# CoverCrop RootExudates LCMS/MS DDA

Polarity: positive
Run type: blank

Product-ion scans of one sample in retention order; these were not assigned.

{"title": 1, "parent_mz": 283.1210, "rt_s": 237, "MZ": [83.086, 91.054, 93.069, 96.087, 107.087, 109.067, 112.116, 115.034, 117.003, 119.047, 121.096, 125.100, 133.098, 135.080, 138.127, 139.077, 152.065, 154.085, 161.036, 167.112, 175.121, 186.128, 201.072, 222.095, 240.165, 265.123, 266.161, 266.206], "rel_int": [11, 11, 12, 11, 13, 35, 100, 11, 11, 18, 14, 41, 12, 10, 12, 14, 13, 14, 13, 12, 14, 11, 18, 13, 12, 13, 11, 11]}

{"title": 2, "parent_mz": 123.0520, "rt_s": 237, "MZ": [55.058, 66.048, 67.053, 67.058, 68.996, 77.036, 78.044, 79.052, 79.056, 80.061, 80.067, 81.066, 83.057, 90.044, 91.049, 91.057, 93.071, 95.088, 103.054, 105.034, 106.068, 107.050, 107.058, 107.073, 108.057, 108.064, 108.070, 109.060], "rel_int": [18, 9, 7, 9, 7, 38, 7, 16, 47, 9, 10, 10, 13, 7, 7, 34, 11, 15, 8, 7, 7, 100, 17, 14, 17, 11, 12, 8]}

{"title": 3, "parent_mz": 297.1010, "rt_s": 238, "MZ": [81.071, 83.088, 93.070, 97.071, 112.116, 114.102, 121.085, 121.104, 127.991, 131.077, 137.061, 139.077, 140.982, 155.073, 162.133, 172.091, 182.163, 209.082, 212.025, 216.064, 216.079, 220.169, 221.073, 221.084, 235.135, 239.086, 240.100, 279.125], "rel_int": [19, 15, 9, 11, 30, 14, 11, 21, 11, 14, 12, 12, 10, 26, 9, 10, 9, 100, 17, 35, 39, 10, 20, 14, 12, 59, 21, 10]}

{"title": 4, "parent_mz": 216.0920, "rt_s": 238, "MZ": [55.055, 70.029, 72.043, 76.023, 80.012, 81.070, 83.086, 89.023, 98.023, 98.030, 98.098, 100.051, 107.077, 115.057, 116.034, 117.063, 119.086, 129.070, 135.083, 143.065, 148.116, 156.092, 158.057, 172.118, 186.111, 198.140, 201.152, 202.097], "rel_int": [3, 30, 4, 3, 4, 5, 17, 4, 100, 35, 5, 5, 3, 17, 26, 5, 5, 4, 4, 5, 3, 5, 5, 3, 4, 3, 5, 3]}

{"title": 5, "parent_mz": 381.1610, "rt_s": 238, "MZ": [111.081, 112.113, 112.123, 123.083, 126.073, 155.058, 192.178, 193.181, 211.076, 212.087, 213.030, 223.098, 235.124, 236.172, 237.073, 237.108, 279.153, 279.167, 282.091, 293.139, 293.170, 322.138, 323.119, 323.148, 363.143, 363.178, 364.149, 381.158], "rel_int": [18, 23, 14, 13, 12, 15, 17, 13, 21, 13, 15, 44, 21, 12, 12, 33, 20, 20, 24, 75, 15, 13, 14, 23, 17, 29, 23, 100]}

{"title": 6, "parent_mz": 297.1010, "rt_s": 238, "MZ": [79.056, 107.089, 121.106, 123.041, 124.084, 125.056, 126.003, 134.095, 135.066, 161.108, 163.122, 168.993, 175.099, 177.121, 191.104, 193.082, 209.080, 215.082, 216.070, 217.127, 221.078, 223.098, 237.090, 239.088, 251.099, 251.139, 279.130, 279.181], "rel_int": [11, 10, 10, 13, 13, 10, 17, 12, 12, 15, 18, 10, 10, 15, 9, 17, 100, 14, 40, 15, 25, 11, 12, 85, 10, 18, 11, 10]}

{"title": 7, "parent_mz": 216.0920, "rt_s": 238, "MZ": [55.055, 70.027, 71.010, 83.085, 91.053, 97.074, 98.023, 98.032, 100.110, 100.120, 105.078, 116.041, 117.036, 118.069, 120.082, 123.007, 128.049, 135.061, 141.072, 144.062, 144.083, 155.069, 173.085, 174.104, 175.079, 188.111, 199.089, 200.116], "rel_int": [10, 6, 4, 39, 8, 6, 100, 30, 5, 9, 6, 5, 4, 6, 5, 5, 7, 10, 7, 6, 8, 16, 5, 8, 5, 7, 6, 5]}

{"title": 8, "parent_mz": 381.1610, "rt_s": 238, "MZ": [112.109, 125.020, 149.024, 152.143, 160.113, 179.102, 183.063, 186.101, 192.176, 201.032, 212.078, 222.113, 222.129, 223.095, 237.082, 250.984, 252.097, 278.256, 279.158, 288.136, 323.146, 327.226, 335.148, 341.193, 363.158, 363.187, 364.250, 381.161], "rel_int": [46, 25, 25, 34, 27, 20, 21, 20, 55, 21, 24, 25, 34, 47, 19, 29, 23, 22, 84, 23, 51, 22, 19, 25, 39, 48, 35, 100]}

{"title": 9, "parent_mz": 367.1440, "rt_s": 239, "MZ": [111.012, 124.084, 125.027, 137.076, 138.097, 151.052, 155.067, 156.148, 161.104, 191.119, 205.051, 209.080, 219.113, 223.101, 224.097, 247.126, 261.146, 265.139, 279.120, 279.155, 303.089, 305.162, 309.133, 310.130, 321.136, 331.132, 349.165, 367.146], "rel_int": [9, 12, 20, 9, 9, 9, 9, 11, 13, 9, 10, 84, 11, 83, 13, 10, 34, 100, 12, 97, 10, 11, 50, 16, 9, 11, 34, 24]}

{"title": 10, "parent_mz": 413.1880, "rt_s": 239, "MZ": [72.053, 112.111, 114.088, 121.092, 123.047, 179.063, 179.102, 183.061, 183.069, 199.153, 211.149, 251.110, 252.146, 279.122, 281.137, 296.081, 310.173, 325.173, 325.206, 355.189, 376.358, 395.171, 395.198, 395.223, 395.262, 395.346, 396.230, 396.326], "rel_int": [43, 75, 67, 37, 64, 76, 48, 52, 44, 40, 38, 47, 48, 34, 36, 36, 88, 61, 100, 59, 36, 80, 37, 96, 78, 39, 58, 53]}

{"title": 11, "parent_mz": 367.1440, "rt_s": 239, "MZ": [111.092, 112.113, 125.022, 149.078, 156.138, 177.093, 177.129, 183.104, 209.079, 209.090, 222.113, 223.065, 223.091, 224.104, 247.133, 263.098, 265.141, 265.163, 266.155, 279.133, 279.158, 280.159, 295.162, 305.175, 309.135, 309.145, 321.169, 349.165], "rel_int": [7, 10, 29, 7, 8, 8, 16, 10, 52, 17, 12, 8, 57, 15, 18, 8, 100, 8, 9, 10, 87, 16, 8, 18, 24, 19, 9, 16]}

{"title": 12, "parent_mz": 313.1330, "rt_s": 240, "MZ": [74.061, 87.049, 95.049, 107.094, 112.046, 112.110, 112.119, 121.064, 123.042, 123.100, 125.022, 129.074, 131.063, 137.063, 138.066, 151.057, 165.057, 173.097, 174.022, 181.084, 182.087, 183.064, 184.064, 185.026, 223.091, 231.129, 268.201, 283.115], "rel_int": [4, 4, 5, 4, 5, 4, 4, 4, 61, 5, 8, 4, 4, 6, 5, 4, 6, 4, 4, 100, 7, 38, 4, 3, 4, 4, 4, 4]}

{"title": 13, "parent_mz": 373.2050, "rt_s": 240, "MZ": [111.043, 112.117, 114.089, 114.098, 117.057, 126.090, 128.072, 140.113, 148.056, 164.115, 165.110, 166.167, 173.065, 182.151, 182.160, 210.152, 211.156, 228.169, 235.076, 255.166, 279.134, 292.158, 309.119, 314.175, 327.241, 328.077, 340.037, 356.238], "rel_int": [22, 14, 35, 8, 7, 9, 26, 12, 7, 8, 19, 7, 9, 20, 48, 100, 8, 8, 9, 12, 9, 12, 7, 8, 8, 9, 12, 15]}

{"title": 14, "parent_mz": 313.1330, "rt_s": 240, "MZ": [84.087, 95.048, 112.111, 123.043, 131.062, 165.052, 165.063, 181.084, 181.095, 183.063, 313.131], "rel_int": [4, 4, 4, 40, 5, 4, 4, 100, 13, 18, 4]}

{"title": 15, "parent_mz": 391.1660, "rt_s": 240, "MZ": [80.051, 108.081, 121.065, 121.096, 122.080, 123.078, 142.087, 164.114, 165.112, 178.101, 181.074, 183.107, 189.133, 192.174, 192.188, 226.155, 231.087, 232.077, 233.088, 259.130, 261.129, 261.141, 265.196, 282.240, 309.093, 310.106, 329.196, 347.172], "rel_int": [23, 20, 25, 41, 29, 49, 35, 46, 23, 20, 26, 62, 23, 77, 20, 32, 29, 20, 20, 27, 100, 34, 25, 25, 20, 29, 68, 26]}

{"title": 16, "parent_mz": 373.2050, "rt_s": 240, "MZ": [97.064, 111.044, 112.118, 120.083, 128.074, 140.078, 158.062, 181.099, 181.134, 182.153, 183.945, 204.135, 204.146, 210.150, 211.163, 227.171, 228.152, 230.069, 241.124, 255.059, 259.089, 261.147, 292.119, 315.104, 342.240, 347.260, 356.189, 373.202], "rel_int": [6, 14, 7, 16, 7, 8, 7, 10, 6, 28, 7, 9, 9, 100, 7, 6, 9, 6, 6, 7, 6, 7, 13, 6, 7, 7, 6, 14]}

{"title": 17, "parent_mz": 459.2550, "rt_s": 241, "MZ": [89.061, 99.045, 130.088, 132.074, 133.089, 134.090, 135.080, 171.101, 177.110, 177.119, 181.083, 211.095, 213.115, 248.137, 264.125, 299.122, 311.139, 320.117, 327.172, 347.195, 355.106, 358.128, 360.162, 418.170, 424.104, 424.117, 442.281, 459.258], "rel_int": [100, 5, 7, 6, 85, 7, 6, 6, 7, 5, 6, 6, 7, 5, 9, 10, 6, 6, 7, 7, 9, 6, 7, 6, 7, 6, 6, 18]}

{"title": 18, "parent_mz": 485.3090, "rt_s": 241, "MZ": [112.114, 114.092, 114.098, 182.157, 195.112, 206.115, 210.142, 210.151, 223.142, 227.178, 228.160, 228.169, 241.158, 245.196, 279.146, 323.231, 336.227, 337.208, 341.244, 341.255, 342.245, 342.259, 355.227, 358.276, 467.326, 468.184, 468.300, 468.316], "rel_int": [10, 53, 10, 13, 9, 10, 28, 73, 15, 14, 42, 30, 39, 12, 23, 14, 11, 26, 100, 35, 15, 23, 20, 24, 62, 16, 14, 13]}

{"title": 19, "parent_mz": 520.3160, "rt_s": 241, "MZ": [97.024, 115.938, 121.061, 164.103, 232.134, 257.083, 276.171, 285.140, 288.068, 317.013, 324.073, 337.242, 358.261, 358.290, 359.259, 364.204, 366.059, 374.327, 386.292, 387.113, 406.229, 407.121, 428.291, 429.268, 438.196, 483.191, 484.211, 485.153], "rel_int": [9, 8, 11, 14, 8, 11, 13, 8, 11, 10, 11, 10, 100, 16, 10, 8, 10, 9, 9, 9, 9, 12, 26, 20, 17, 15, 16, 8]}

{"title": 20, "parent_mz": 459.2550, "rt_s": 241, "MZ": [87.046, 89.060, 90.062, 99.044, 119.092, 131.072, 133.087, 140.078, 150.041, 154.128, 160.089, 177.105, 177.121, 199.991, 216.091, 232.140, 238.029, 285.016, 289.184, 313.085, 325.217, 327.175, 327.213, 362.227, 386.187, 441.119, 441.231, 442.231], "rel_int": [6, 100, 5, 6, 5, 8, 84, 4, 6, 5, 5, 7, 5, 6, 6, 4, 4, 4, 6, 5, 5, 15, 5, 10, 8, 7, 5, 10]}

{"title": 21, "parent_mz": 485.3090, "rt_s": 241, "MZ": [112.113, 114.090, 128.071, 140.078, 156.101, 188.164, 209.165, 210.153, 224.130, 227.174, 227.184, 228.153, 228.160, 241.153, 323.236, 336.196, 337.214, 340.276, 341.245, 341.262, 346.036, 355.225, 355.238, 358.279, 386.820, 449.308, 467.284, 467.327], "rel_int": [19, 72, 14, 14, 20, 14, 12, 100, 18, 10, 31, 11, 32, 13, 16, 10, 56, 16, 87, 16, 13, 17, 14, 31, 11, 10, 10, 18]}

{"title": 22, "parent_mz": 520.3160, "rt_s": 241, "MZ": [121.064, 121.072, 133.082, 174.080, 234.088, 269.053, 269.133, 271.105, 273.134, 281.057, 302.186, 323.212, 328.188, 350.227, 356.669, 359.257, 378.026, 401.176, 402.185, 415.215, 425.709, 428.261, 457.166, 458.185, 476.293, 502.269, 503.253, 503.286], "rel_int": [28, 34, 37, 32, 47, 28, 34, 29, 31, 47, 54, 37, 41, 59, 31, 57, 29, 61, 29, 29, 37, 100, 35, 34, 34, 50, 77, 28]}

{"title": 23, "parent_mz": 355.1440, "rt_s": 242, "MZ": [112.112, 123.081, 125.024, 146.042, 163.073, 179.108, 181.081, 183.062, 195.106, 209.080, 211.095, 223.096, 224.102, 227.094, 239.145, 251.123, 265.135, 267.120, 267.132, 267.150, 267.160, 297.138, 317.220, 319.026, 323.151, 337.162, 338.191, 338.236], "rel_int": [29, 11, 6, 5, 13, 5, 20, 19, 5, 15, 17, 100, 9, 6, 7, 4, 8, 6, 11, 5, 11, 8, 5, 4, 5, 6, 5, 6]}

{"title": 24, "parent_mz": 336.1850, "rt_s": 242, "MZ": [112.114, 121.087, 121.101, 122.102, 137.102, 139.074, 145.089, 146.098, 147.109, 151.083, 160.114, 160.123, 161.027, 161.119, 162.127, 163.135, 164.107, 176.153, 178.125, 179.067, 186.139, 204.139, 218.155, 222.145, 235.133, 278.220, 279.127, 291.122], "rel_int": [10, 21, 6, 10, 6, 5, 5, 23, 7, 8, 31, 6, 7, 8, 68, 10, 21, 6, 5, 5, 5, 100, 17, 13, 21, 9, 8, 5]}

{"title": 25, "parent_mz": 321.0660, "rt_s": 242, "MZ": [91.059, 98.074, 109.064, 110.096, 121.066, 122.102, 123.081, 134.097, 145.107, 149.020, 177.055, 192.181, 198.121, 211.076, 220.103, 226.029, 233.119, 233.136, 235.076, 239.099, 245.179, 248.167, 248.191, 264.171, 275.124, 281.137, 304.193, 305.150], "rel_int": [43, 59, 100, 58, 62, 40, 56, 35, 49, 40, 76, 32, 34, 39, 44, 33, 95, 34, 38, 52, 33, 34, 41, 82, 73, 38, 75, 39]}

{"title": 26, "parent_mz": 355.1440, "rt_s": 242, "MZ": [98.066, 111.006, 112.107, 112.115, 118.058, 121.063, 125.022, 129.115, 146.075, 163.074, 181.084, 183.063, 183.074, 191.047, 209.087, 211.094, 221.116, 223.094, 224.097, 227.117, 237.139, 238.185, 265.142, 267.159, 297.131, 306.131, 310.271, 337.166], "rel_int": [4, 5, 6, 14, 10, 5, 17, 5, 7, 7, 31, 23, 5, 5, 14, 12, 4, 100, 5, 5, 4, 5, 5, 22, 10, 5, 4, 6]}

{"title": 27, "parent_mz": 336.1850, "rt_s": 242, "MZ": [97.066, 120.083, 121.088, 121.095, 122.094, 124.079, 131.095, 146.096, 148.116, 160.104, 160.112, 161.126, 162.126, 162.134, 164.104, 164.114, 176.148, 178.124, 179.069, 204.139, 218.159, 222.149, 230.144, 235.134, 272.092, 279.123, 295.116, 318.216], "rel_int": [5, 9, 23, 11, 6, 5, 6, 13, 5, 11, 24, 5, 40, 23, 19, 15, 6, 7, 13, 100, 10, 8, 5, 26, 10, 6, 14, 9]}

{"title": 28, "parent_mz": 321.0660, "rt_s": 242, "MZ": [98.071, 110.096, 142.164, 146.063, 162.092, 163.089, 195.066, 203.124, 218.099, 220.101, 221.106, 221.136, 228.117, 229.092, 232.090, 233.115, 239.151, 240.163, 263.058, 274.149, 275.123, 278.122, 280.125, 281.133, 281.142, 303.129, 304.191, 304.230], "rel_int": [37, 48, 25, 27, 27, 37, 52, 28, 31, 44, 41, 33, 30, 36, 35, 42, 26, 51, 35, 31, 62, 28, 26, 51, 30, 31, 100, 29]}

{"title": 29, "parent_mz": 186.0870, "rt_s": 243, "MZ": [83.085, 83.097, 83.983, 87.011, 91.054, 96.966, 100.962, 105.067, 105.072, 115.051, 115.057, 117.071, 125.091, 128.064, 129.073, 130.075, 130.082, 131.084, 144.085, 145.103, 155.072, 156.080, 156.090, 158.096, 169.081, 170.097, 171.108, 172.111], "rel_int": [20, 7, 5, 7, 8, 5, 7, 9, 14, 14, 19, 19, 7, 33, 40, 30, 27, 9, 12, 19, 5, 20, 11, 6, 6, 28, 100, 10]}

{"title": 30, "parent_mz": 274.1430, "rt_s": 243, "MZ": [72.045, 107.089, 112.109, 115.065, 120.092, 121.088, 121.097, 132.066, 134.066, 141.067, 145.099, 146.100, 153.055, 158.091, 159.100, 159.108, 160.111, 161.116, 168.148, 186.130, 193.107, 209.128, 214.167, 228.176, 229.127, 256.141, 256.171, 257.126], "rel_int": [16, 12, 10, 16, 23, 23, 19, 46, 13, 11, 21, 18, 12, 26, 39, 39, 100, 14, 10, 44, 18, 14, 10, 23, 14, 11, 21, 11]}

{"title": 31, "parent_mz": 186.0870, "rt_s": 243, "MZ": [83.086, 86.024, 86.033, 103.025, 103.059, 105.071, 105.077, 115.053, 116.066, 117.070, 127.053, 128.060, 129.066, 129.075, 130.079, 131.084, 144.094, 145.089, 145.106, 146.095, 155.071, 156.080, 157.106, 169.099, 170.099, 171.103, 171.115, 172.100], "rel_int": [40, 10, 9, 11, 10, 16, 8, 29, 9, 36, 9, 20, 9, 27, 75, 13, 10, 14, 35, 9, 8, 11, 8, 8, 12, 100, 28, 9]}

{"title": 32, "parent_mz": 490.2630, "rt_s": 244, "MZ": [73.068, 87.038, 87.043, 89.058, 89.065, 103.042, 121.024, 131.073, 131.090, 133.085, 133.094, 147.074, 150.091, 175.109, 187.098, 205.075, 229.192, 250.158, 292.274, 317.101, 362.272, 373.157, 418.181, 427.220, 472.231, 473.139, 473.240, 490.269], "rel_int": [16, 12, 27, 16, 74, 100, 11, 19, 14, 39, 32, 13, 12, 16, 11, 12, 15, 12, 13, 11, 15, 14, 15, 13, 14, 15, 12, 36]}

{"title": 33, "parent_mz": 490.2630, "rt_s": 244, "MZ": [87.046, 103.044, 133.083, 133.091, 147.060, 167.073, 177.118, 195.075, 207.076, 225.116, 232.080, 243.127, 243.139, 264.067, 264.118, 273.145, 281.176, 287.148, 294.183, 310.057, 358.151, 408.126, 410.000, 414.770, 453.163, 460.462, 472.155, 490.259], "rel_int": [52, 86, 38, 31, 44, 36, 43, 34, 42, 31, 82, 50, 44, 44, 38, 44, 62, 34, 36, 52, 53, 52, 32, 34, 31, 47, 39, 100]}

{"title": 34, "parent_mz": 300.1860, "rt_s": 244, "MZ": [72.043, 77.048, 95.088, 111.050, 115.078, 123.079, 123.085, 136.077, 137.068, 143.086, 149.024, 154.125, 158.119, 160.111, 161.099, 175.015, 182.121, 183.049, 185.080, 193.022, 219.122, 223.188, 226.044, 240.190, 240.199, 265.206, 282.182, 286.115], "rel_int": [9, 16, 18, 20, 8, 9, 16, 14, 8, 11, 15, 16, 100, 8, 9, 11, 8, 8, 8, 9, 8, 10, 10, 13, 20, 14, 10, 8]}

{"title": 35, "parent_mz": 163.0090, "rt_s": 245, "MZ": [50.022, 51.017, 77.040, 77.047, 78.044, 79.059, 91.054, 92.026, 92.034, 92.048, 94.055, 95.065, 103.057, 105.032, 105.071, 107.054, 107.070, 115.057, 118.078, 120.081, 121.086, 121.093, 122.100, 123.081, 133.026, 135.046, 147.098, 148.078], "rel_int": [9, 5, 100, 15, 4, 8, 7, 44, 7, 4, 4, 8, 13, 16, 19, 5, 11, 4, 9, 11, 13, 14, 5, 8, 4, 13, 6, 7]}

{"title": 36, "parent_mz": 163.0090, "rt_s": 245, "MZ": [51.025, 55.032, 77.040, 79.056, 81.069, 91.054, 92.026, 93.027, 93.072, 94.042, 103.057, 103.089, 105.074, 106.071, 107.085, 113.037, 115.053, 116.060, 120.030, 120.080, 121.088, 130.084, 132.066, 133.029, 135.044, 146.030, 146.097, 148.053], "rel_int": [17, 6, 100, 8, 11, 7, 75, 6, 5, 6, 13, 7, 7, 10, 6, 7, 7, 7, 7, 7, 22, 9, 9, 14, 29, 9, 9, 6]}

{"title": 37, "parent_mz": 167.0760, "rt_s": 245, "MZ": [67.056, 69.038, 78.040, 79.054, 84.960, 84.967, 85.935, 85.963, 91.052, 95.096, 101.042, 105.075, 121.040, 125.027, 127.048, 127.059, 139.054], "rel_int": [3, 8, 3, 9, 100, 20, 3, 5, 12, 3, 5, 4, 8, 4, 7, 15, 5]}

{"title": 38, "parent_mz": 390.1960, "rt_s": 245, "MZ": [100.112, 103.054, 121.064, 121.072, 135.084, 139.006, 155.121, 164.106, 165.116, 177.140, 194.085, 203.108, 227.076, 233.083, 251.101, 264.116, 285.171, 319.134, 329.181, 332.078, 346.139, 349.167, 352.205, 354.202, 355.207, 373.133, 373.181, 390.199], "rel_int": [7, 6, 86, 52, 8, 6, 5, 100, 8, 6, 6, 6, 6, 8, 5, 6, 9, 7, 5, 8, 7, 5, 10, 6, 5, 8, 6, 6]}

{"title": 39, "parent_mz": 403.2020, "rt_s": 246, "MZ": [98.102, 105.079, 123.043, 129.066, 139.075, 140.079, 149.022, 155.068, 155.078, 168.086, 179.117, 183.066, 190.130, 197.121, 213.109, 213.127, 236.126, 265.057, 265.230, 271.146, 271.155, 272.152, 285.165, 285.184, 297.175, 305.162, 373.195, 386.090], "rel_int": [11, 13, 10, 20, 55, 10, 25, 59, 10, 25, 13, 10, 12, 20, 37, 25, 15, 10, 12, 38, 100, 19, 16, 18, 23, 15, 13, 11]}

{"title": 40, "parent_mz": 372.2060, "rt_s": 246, "MZ": [83.086, 84.097, 110.971, 111.080, 112.113, 121.057, 121.074, 123.046, 135.078, 139.084, 139.144, 179.079, 181.090, 193.095, 198.122, 212.113, 225.097, 243.130, 252.082, 284.039, 290.112, 290.143, 327.192, 329.212, 331.217, 354.229, 354.283, 372.202], "rel_int": [7, 9, 7, 7, 100, 7, 12, 8, 8, 8, 11, 8, 19, 10, 9, 9, 7, 19, 9, 9, 13, 10, 10, 11, 12, 7, 9, 9]}

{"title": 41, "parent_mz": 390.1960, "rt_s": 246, "MZ": [72.085, 108.085, 113.061, 121.064, 121.071, 121.096, 133.103, 149.025, 153.052, 153.121, 164.104, 164.114, 165.105, 169.086, 173.053, 190.157, 199.112, 233.083, 247.189, 278.116, 279.173, 289.143, 304.202, 323.146, 372.219, 373.237, 373.266, 390.196], "rel_int": [9, 15, 8, 100, 27, 12, 7, 7, 7, 7, 62, 38, 6, 7, 7, 6, 7, 9, 6, 8, 7, 19, 6, 7, 12, 13, 7, 6]}

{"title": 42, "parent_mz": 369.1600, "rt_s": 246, "MZ": [107.044, 107.086, 112.113, 112.121, 126.104, 136.090, 137.059, 144.075, 163.114, 165.053, 179.070, 179.177, 182.068, 193.098, 207.055, 215.853, 223.093, 236.135, 249.135, 270.163, 281.137, 288.099, 307.188, 311.141, 311.157, 324.216, 351.238, 369.162], "rel_int": [15, 20, 100, 23, 16, 20, 15, 22, 21, 19, 23, 16, 21, 14, 21, 21, 39, 15, 15, 17, 47, 15, 19, 17, 56, 55, 26, 42]}

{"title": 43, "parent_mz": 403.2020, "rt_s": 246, "MZ": [97.032, 112.112, 139.073, 142.120, 147.072, 155.072, 181.092, 183.072, 213.098, 213.109, 213.122, 245.145, 255.131, 267.162, 271.103, 271.148, 271.162, 272.158, 275.162, 292.124, 294.140, 304.196, 322.140, 322.186, 342.116, 346.216, 385.226, 386.211], "rel_int": [10, 16, 27, 12, 16, 38, 11, 15, 13, 45, 28, 20, 14, 12, 38, 100, 47, 12, 11, 10, 12, 15, 13, 12, 12, 18, 16, 10]}

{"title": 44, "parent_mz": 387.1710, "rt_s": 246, "MZ": [112.112, 123.039, 134.063, 138.067, 145.074, 154.028, 172.146, 179.073, 179.117, 181.080, 181.091, 182.086, 183.064, 195.096, 195.104, 197.081, 221.157, 223.088, 255.121, 256.126, 260.033, 286.237, 328.230, 346.168, 346.680, 360.218, 369.165, 370.280], "rel_int": [10, 15, 4, 7, 4, 4, 5, 4, 5, 12, 34, 4, 47, 6, 11, 8, 7, 5, 100, 18, 6, 6, 4, 4, 4, 4, 4, 4]}

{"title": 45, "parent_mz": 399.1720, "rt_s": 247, "MZ": [107.053, 112.111, 112.119, 116.033, 123.046, 151.115, 178.133, 179.106, 181.087, 195.099, 197.083, 211.095, 241.122, 253.111, 255.132, 267.122, 267.133, 269.146, 282.159, 311.116, 325.177, 341.103, 341.151, 342.163, 362.182, 381.158, 382.277, 399.173], "rel_int": [46, 33, 60, 28, 40, 40, 36, 31, 81, 28, 28, 61, 29, 44, 31, 100, 40, 30, 27, 27, 30, 29, 26, 44, 26, 34, 31, 72]}

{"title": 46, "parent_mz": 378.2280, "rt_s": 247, "MZ": [109.067, 110.097, 123.084, 127.077, 137.105, 147.043, 149.026, 190.166, 191.118, 192.177, 193.178, 193.188, 321.132, 337.126, 360.185, 360.227, 378.233], "rel_int": [6, 24, 4, 5, 3, 7, 3, 4, 4, 100, 6, 6, 3, 4, 3, 5, 14]}

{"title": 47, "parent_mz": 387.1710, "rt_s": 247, "MZ": [95.047, 100.111, 122.100, 123.043, 125.025, 137.062, 138.066, 148.088, 177.132, 179.062, 181.086, 183.062, 183.072, 184.067, 191.110, 198.161, 200.037, 238.099, 248.091, 253.105, 255.121, 255.134, 256.126, 281.138, 285.034, 300.151, 310.192, 330.112], "rel_int": [6, 5, 4, 16, 4, 6, 12, 4, 4, 5, 23, 34, 11, 8, 4, 4, 5, 5, 4, 5, 100, 24, 8, 5, 4, 5, 4, 4]}

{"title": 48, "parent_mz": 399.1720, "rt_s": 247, "MZ": [112.110, 112.120, 115.080, 116.078, 142.124, 181.082, 181.089, 191.073, 207.094, 209.071, 209.083, 211.095, 235.082, 253.103, 267.102, 267.124, 267.135, 274.040, 301.112, 340.188, 341.137, 364.252, 381.150, 381.198, 382.188, 382.215, 382.259, 399.172], "rel_int": [12, 12, 10, 10, 9, 24, 9, 8, 9, 8, 19, 16, 8, 9, 10, 100, 22, 8, 12, 8, 10, 14, 9, 10, 13, 13, 12, 15]}

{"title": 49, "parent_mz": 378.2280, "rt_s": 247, "MZ": [108.082, 109.064, 110.096, 112.121, 123.077, 125.063, 147.044, 150.035, 151.074, 167.089, 169.083, 192.175, 193.117, 193.178, 207.157, 235.098, 277.152, 315.168, 321.124, 337.118, 360.241, 378.228], "rel_int": [4, 4, 37, 3, 4, 3, 9, 4, 4, 5, 3, 100, 3, 12, 4, 3, 4, 3, 3, 6, 8, 7]}

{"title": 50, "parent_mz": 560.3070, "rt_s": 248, "MZ": [87.045, 89.059, 99.042, 99.049, 99.054, 113.065, 123.080, 133.089, 143.082, 155.068, 155.075, 173.083, 177.125, 252.011, 256.140, 261.129, 283.147, 293.162, 305.161, 331.174, 349.189, 362.157, 431.040, 476.124, 542.332, 543.286, 543.310, 544.288], "rel_int": [12, 32, 10, 20, 9, 6, 8, 100, 7, 10, 8, 8, 20, 7, 7, 16, 10, 8, 9, 7, 9, 7, 8, 8, 10, 12, 19, 8]}

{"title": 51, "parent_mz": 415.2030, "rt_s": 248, "MZ": [72.087, 112.110, 137.104, 155.069, 165.095, 173.101, 175.046, 183.059, 197.077, 213.104, 213.115, 223.113, 230.182, 242.057, 269.139, 271.151, 280.161, 283.125, 293.176, 309.209, 314.137, 327.216, 328.213, 357.212, 358.215, 397.218, 398.198, 398.279], "rel_int": [10, 17, 14, 11, 12, 10, 13, 16, 13, 22, 35, 10, 26, 11, 16, 47, 12, 20, 10, 14, 10, 100, 14, 54, 10, 41, 31, 19]}
